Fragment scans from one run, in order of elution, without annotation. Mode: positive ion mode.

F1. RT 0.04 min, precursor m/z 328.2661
**Major (above 50% of base peak)** 328.267 117.072 75.026
**Moderate (15-50%)** 286.218
**Minor (below 15%)** 225.918

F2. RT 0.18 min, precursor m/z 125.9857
**Major (above 50% of base peak)** 84.959
**Moderate (15-50%)** 40.969
**Minor (below 15%)** 84.936 97.966

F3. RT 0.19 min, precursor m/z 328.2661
**Major (above 50% of base peak)** 117.072 328.267 75.025
**Moderate (15-50%)** 286.218

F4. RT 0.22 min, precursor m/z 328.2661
**Major (above 50% of base peak)** 117.074 328.266
**Moderate (15-50%)** 75.025 286.218

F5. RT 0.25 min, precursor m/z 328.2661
**Major (above 50% of base peak)** 75.026
**Moderate (15-50%)** 117.072 286.219
**Minor (below 15%)** 268.873 57.068 118.033

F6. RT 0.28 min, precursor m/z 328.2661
**Major (above 50% of base peak)** 328.265 117.072
**Moderate (15-50%)** 75.025 286.218
**Minor (below 15%)** 246.872 117.894

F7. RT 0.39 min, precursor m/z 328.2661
**Major (above 50% of base peak)** 117.073 328.266
**Moderate (15-50%)** 75.026 286.219

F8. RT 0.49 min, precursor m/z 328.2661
**Major (above 50% of base peak)** 328.264 117.073 75.025
**Moderate (15-50%)** 286.219

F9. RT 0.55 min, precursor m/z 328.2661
**Major (above 50% of base peak)** 117.072 328.266
**Moderate (15-50%)** 75.025 286.222
**Minor (below 15%)** 255.029

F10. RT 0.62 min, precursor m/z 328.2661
**Major (above 50% of base peak)** 117.073 328.266
**Moderate (15-50%)** 75.026 286.219
**Minor (below 15%)** 98.984

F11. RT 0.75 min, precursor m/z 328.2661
**Major (above 50% of base peak)** 117.072 328.266
**Moderate (15-50%)** 75.025
**Minor (below 15%)** 286.220

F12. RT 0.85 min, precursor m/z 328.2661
**Major (above 50% of base peak)** 328.267 117.072
**Moderate (15-50%)** 75.025 286.217
**Minor (below 15%)** 286.921 214.917 309.872

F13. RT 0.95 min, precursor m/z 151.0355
**Major (above 50% of base peak)** 110.008
**Moderate (15-50%)** 66.018 68.982

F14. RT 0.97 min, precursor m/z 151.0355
**Major (above 50% of base peak)** 110.008 66.018
**Moderate (15-50%)** 68.982

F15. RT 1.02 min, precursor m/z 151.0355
**Major (above 50% of base peak)** 110.008
**Moderate (15-50%)** 66.019 68.982

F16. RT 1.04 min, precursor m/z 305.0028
**Major (above 50% of base peak)** 122.924
**Minor (below 15%)** 221.042 258.997

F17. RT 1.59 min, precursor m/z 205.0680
**Major (above 50% of base peak)** 205.067
**Minor (below 15%)** 141.051 136.000 84.081 171.948

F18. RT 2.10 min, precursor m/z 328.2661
**Major (above 50% of base peak)** 75.026
**Moderate (15-50%)** 117.073 286.217
**Minor (below 15%)** 84.958 184.082

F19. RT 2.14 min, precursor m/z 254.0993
**Major (above 50% of base peak)** 254.097
**Moderate (15-50%)** 126.054 97.990 208.142 136.022
**Minor (below 15%)** 122.059 135.049

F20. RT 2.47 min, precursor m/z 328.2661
**Major (above 50% of base peak)** 117.073 75.025 328.266
**Moderate (15-50%)** 286.217
**Minor (below 15%)** 287.066 287.048 287.025 241.128 158.116

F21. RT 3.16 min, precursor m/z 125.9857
**Major (above 50% of base peak)** 84.959
**Moderate (15-50%)** 40.969
**Minor (below 15%)** 80.049

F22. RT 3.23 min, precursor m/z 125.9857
**Major (above 50% of base peak)** 40.969 84.960
**Minor (below 15%)** 80.049

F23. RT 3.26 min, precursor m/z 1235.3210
**Major (above 50% of base peak)** 939.293
**Moderate (15-50%)** 1235.324
**Minor (below 15%)** 961.273 940.294

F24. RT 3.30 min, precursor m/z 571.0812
**Major (above 50% of base peak)** 269.030 241.035 253.035
**Moderate (15-50%)** 297.031 497.065 469.074 431.094 225.041 213.041 481.073 443.101 471.091 313.000 361.064
**Minor (below 15%)** 259.057 316.994 198.042 279.013 239.017 397.089 302.043 400.077 415.106 435.064 427.092 438.061 315.046 229.051

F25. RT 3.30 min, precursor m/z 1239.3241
**Major (above 50% of base peak)** 943.293 1239.323
**Moderate (15-50%)** 965.279
**Minor (below 15%)** 942.296 944.292

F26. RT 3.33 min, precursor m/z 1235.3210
**Major (above 50% of base peak)** 939.290
**Moderate (15-50%)** 1235.316
**Minor (below 15%)** 961.270 940.292

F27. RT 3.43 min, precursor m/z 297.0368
**Major (above 50% of base peak)** 297.038
**Minor (below 15%)** 151.035

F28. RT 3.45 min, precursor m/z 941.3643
**Major (above 50% of base peak)** 924.338
**Moderate (15-50%)** 925.347
**Minor (below 15%)** 622.184

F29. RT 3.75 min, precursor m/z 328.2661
**Major (above 50% of base peak)** 117.072 328.267 75.026 286.220

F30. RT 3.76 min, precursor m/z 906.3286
**Major (above 50% of base peak)** 906.329
**Moderate (15-50%)** 622.191 888.322
**Minor (below 15%)** 223.144 604.179 889.311 323.071 734.242 640.202 278.074 267.134 237.044 164.109 295.075 251.136 180.101 293.059 304.047 794.269 167.983 279.075 435.117 277.061 389.100 759.236 450.109 307.076 433.104

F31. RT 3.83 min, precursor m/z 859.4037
**Major (above 50% of base peak)** 859.404
**Moderate (15-50%)** 575.267 591.263 307.124
**Minor (below 15%)** 291.132 285.150 136.039 479.211 379.190 666.132 289.111 318.016 269.150 463.215 573.253 374.153 591.508 691.297 842.399 435.194 456.237 260.148 403.187 203.112 841.394 591.139 609.292 419.164

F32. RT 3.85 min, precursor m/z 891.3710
**Major (above 50% of base peak)** 891.373
**Moderate (15-50%)** 607.233 323.098
**Minor (below 15%)** 435.144 279.100 211.038 453.155 249.090 589.217 547.204 495.181 261.091 419.150 608.233 874.365 426.171 437.160 335.090 263.106 764.308 341.096 316.129 719.295 277.095 307.110 421.177 254.080 846.377

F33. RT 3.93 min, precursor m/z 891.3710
**Major (above 50% of base peak)** 891.374
**Moderate (15-50%)** 607.234
**Minor (below 15%)** 323.099 435.156 419.151 480.188 703.305 608.234 511.179 495.178 419.178 434.185 874.375 589.215 704.278 591.260 453.151 348.154 547.208 252.062 290.014 561.225 251.103 494.233 347.148 546.244 719.281 265.088

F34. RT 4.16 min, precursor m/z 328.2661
**Major (above 50% of base peak)** 117.073 328.266
**Moderate (15-50%)** 75.026 286.218

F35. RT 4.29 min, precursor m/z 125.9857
**Major (above 50% of base peak)** 40.969 53.038
**Moderate (15-50%)** 40.024
**Minor (below 15%)** 41.168

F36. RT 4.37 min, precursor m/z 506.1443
**Major (above 50% of base peak)** 506.145
**Minor (below 15%)** 150.091 356.111 431.112 488.128 325.069 462.147 478.146 107.048 400.100 328.116 442.129 403.119 329.063 311.057 147.077 176.072 504.303 219.088 313.063 382.090 231.064

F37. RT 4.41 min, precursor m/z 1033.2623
**Major (above 50% of base peak)** 1033.260 528.126
**Minor (below 15%)** 529.132 528.331

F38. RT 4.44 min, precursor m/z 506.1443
**Major (above 50% of base peak)** 150.091 107.048
**Moderate (15-50%)** 301.070
**Minor (below 15%)** 328.118 148.075 119.049 91.053 272.129 356.112 255.062 151.040 283.061 273.037 229.051 232.095 135.068 252.100 121.086 121.063 284.129 246.050

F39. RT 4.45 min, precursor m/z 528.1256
**Major (above 50% of base peak)** 528.127
**Minor (below 15%)** 500.129 147.078 499.950 150.094 351.055 216.105 324.888 254.074 171.079 525.280

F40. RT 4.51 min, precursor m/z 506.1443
**Major (above 50% of base peak)** 506.145
**Moderate (15-50%)** 150.090
**Minor (below 15%)** 356.111 232.095 431.109 234.110 287.055 231.059 465.082 488.128 230.083 225.093 504.047 343.079 328.123

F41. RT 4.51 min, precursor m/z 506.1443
**Major (above 50% of base peak)** 150.090
**Moderate (15-50%)** 107.048 311.053
**Minor (below 15%)** 148.073 360.088 127.061 246.047 241.086 274.045 179.031 252.100 109.064 149.058 147.042 97.030 209.000 151.039 307.097 257.046 374.106 123.046 227.073 284.134 301.070 312.804 290.055 231.090 223.085

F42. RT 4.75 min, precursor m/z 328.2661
**Major (above 50% of base peak)** 75.026
**Moderate (15-50%)** 286.219 117.073

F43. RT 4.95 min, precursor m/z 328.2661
**Major (above 50% of base peak)** 117.073 328.267
**Moderate (15-50%)** 75.025 286.219
**Minor (below 15%)** 134.095

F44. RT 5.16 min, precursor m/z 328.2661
**Major (above 50% of base peak)** 75.025
**Moderate (15-50%)** 117.073 286.219
**Minor (below 15%)** 71.084

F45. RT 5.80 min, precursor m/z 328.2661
**Major (above 50% of base peak)** 117.073 328.266
**Moderate (15-50%)** 293.172 75.025 286.219 183.065 141.054
**Minor (below 15%)** 311.184 118.077 153.127

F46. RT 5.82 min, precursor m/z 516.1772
**Major (above 50% of base peak)** 516.172
**Moderate (15-50%)** 472.210 345.135 257.097
**Minor (below 15%)** 488.150 187.224 256.095 513.134 336.826

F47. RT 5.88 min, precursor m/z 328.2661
**Major (above 50% of base peak)** 117.072 328.267 75.025
**Moderate (15-50%)** 286.219
**Minor (below 15%)** 293.172 311.186

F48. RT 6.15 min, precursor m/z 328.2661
**Major (above 50% of base peak)** 117.073 328.266
**Moderate (15-50%)** 75.025 286.219
**Minor (below 15%)** 242.228 118.078

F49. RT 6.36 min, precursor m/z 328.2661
**Major (above 50% of base peak)** 98.984 174.992
**Moderate (15-50%)** 176.989 252.997
**Minor (below 15%)** 251.000 328.267 117.073 75.025 252.003 175.995 286.221

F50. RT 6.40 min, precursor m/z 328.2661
**Major (above 50% of base peak)** 98.984
**Moderate (15-50%)** 174.992 252.997 176.989 117.073
**Minor (below 15%)** 251.000 328.266 75.025

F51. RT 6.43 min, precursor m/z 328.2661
**Major (above 50% of base peak)** 98.984
**Moderate (15-50%)** 174.992 176.989 252.996 117.072
**Minor (below 15%)** 328.267 251.000 75.025 175.997 286.218 252.001

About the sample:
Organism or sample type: Penicillium atrosanguineum
MS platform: 6545 Q-TOF LC/MS
Preparation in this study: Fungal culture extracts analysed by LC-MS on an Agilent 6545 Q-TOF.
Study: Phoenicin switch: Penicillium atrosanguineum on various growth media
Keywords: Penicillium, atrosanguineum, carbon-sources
